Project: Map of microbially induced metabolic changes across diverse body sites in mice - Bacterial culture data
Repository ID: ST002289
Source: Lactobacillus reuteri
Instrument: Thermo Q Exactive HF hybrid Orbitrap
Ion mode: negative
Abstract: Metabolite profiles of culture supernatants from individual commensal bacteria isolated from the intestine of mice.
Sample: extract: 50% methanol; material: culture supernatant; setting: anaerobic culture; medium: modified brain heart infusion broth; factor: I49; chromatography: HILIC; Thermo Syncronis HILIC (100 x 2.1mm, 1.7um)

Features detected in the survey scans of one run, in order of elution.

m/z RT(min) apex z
177.912 6.73 1.2e4 -
257.113 6.73 1.2e4 -
288.768 6.74 1.1e5 -
222.029 6.74 1.0e5 -
322.072 6.74 9.1e4 1
336.787 6.74 7.8e4 -
94.942 6.74 7.5e4 -
160.879 6.74 7.4e4 -
162.877 6.74 6.7e4 -
289.943 6.74 5.9e4 -
504.627 6.74 5.0e4 -
234.847 6.74 4.9e4 -
437.988 6.74 4.9e4 -
236.844 6.74 4.5e4 -
435.991 6.74 4.2e4 -
429.197 6.74 3.5e4 -
299.972 6.74 3.4e4 -
440.678 6.74 3.3e4 -
224.026 6.74 3.2e4 -
521.184 6.74 3.2e4 -
562.586 6.74 3.1e4 -
410.719 6.74 2.9e4 -
580.557 6.74 2.9e4 -
452.704 6.74 2.6e4 -
506.624 6.74 2.5e4 -
412.716 6.74 2.3e4 -
406.681 6.74 2.2e4 -
248.032 6.74 2.2e4 -
164.874 6.74 2.2e4 -
230.809 6.74 2.2e4 -
310.000 6.74 1.8e4 -
238.841 6.74 1.4e4 -
450.706 6.74 1.4e4 -
316.721 6.74 1.2e4 -
572.568 6.74 1.2e4 -
94.919 6.74 1.2e4 -
582.553 6.74 1.1e4 -
499.202 6.75 1.1e5 1
222.867 6.75 6.4e4 -
291.940 6.75 4.0e4 -
354.758 6.75 2.9e4 -
290.016 6.75 2.8e4 -
350.764 6.75 2.8e4 -
204.042 6.75 2.3e4 -
147.044 6.75 2.1e4 -
286.139 6.75 2.1e4 -
468.677 6.75 2.0e4 -
419.155 6.75 1.9e4 -
290.765 6.75 1.7e4 -
96.939 6.75 1.4e4 -
408.722 6.75 1.3e4 -
368.032 6.75 1.2e4 -
472.671 6.75 1.2e4 -
94.930 6.75 1.1e4 -
414.713 6.75 1.1e4 -
92.911 6.76 8.8e4 -
92.944 6.76 7.6e4 -
94.908 6.76 6.1e4 -
160.804 6.76 5.8e4 -
162.800 6.76 5.6e4 -
57.975 6.76 5.5e4 -
160.880 6.76 5.1e4 -
352.761 6.76 4.7e4 -
215.867 6.76 2.6e4 -
324.912 6.76 2.1e4 -
564.583 6.76 1.7e4 -
508.621 6.76 1.4e4 -
135.970 6.76 1.3e4 -
279.988 6.76 1.1e4 -
513.818 6.76 1.1e4 -
358.003 6.76 1.1e4 -
279.108 6.77 8.4e4 -
338.784 6.77 5.2e4 -
183.847 6.77 4.6e4 -
300.045 6.77 4.2e4 -
185.844 6.77 3.0e4 -
119.946 6.77 2.2e4 -
217.864 6.77 2.0e4 -
92.934 6.77 1.8e4 -
341.145 6.77 1.7e4 -
525.246 6.77 1.6e4 -
340.781 6.77 1.5e4 -
398.739 6.77 1.2e4 -
165.018 6.77 1.2e4 -
104.961 6.78 1.7e4 -
105.957 6.78 1.5e4 -
300.119 6.79 5.1e4 -
489.270 6.79 3.0e4 -
84.009 6.79 2.8e4 -
633.323 6.79 2.5e4 -
336.095 6.79 1.8e4 -
92.920 6.79 1.4e4 -
334.790 6.80 4.6e4 -
456.698 6.80 1.3e4 -
388.160 6.80 1.1e4 -
366.178 6.81 3.8e4 -
394.745 6.81 3.6e4 -
94.942 6.81 3.4e4 -
396.742 6.81 3.2e4 -
422.745 6.81 1.6e4 -
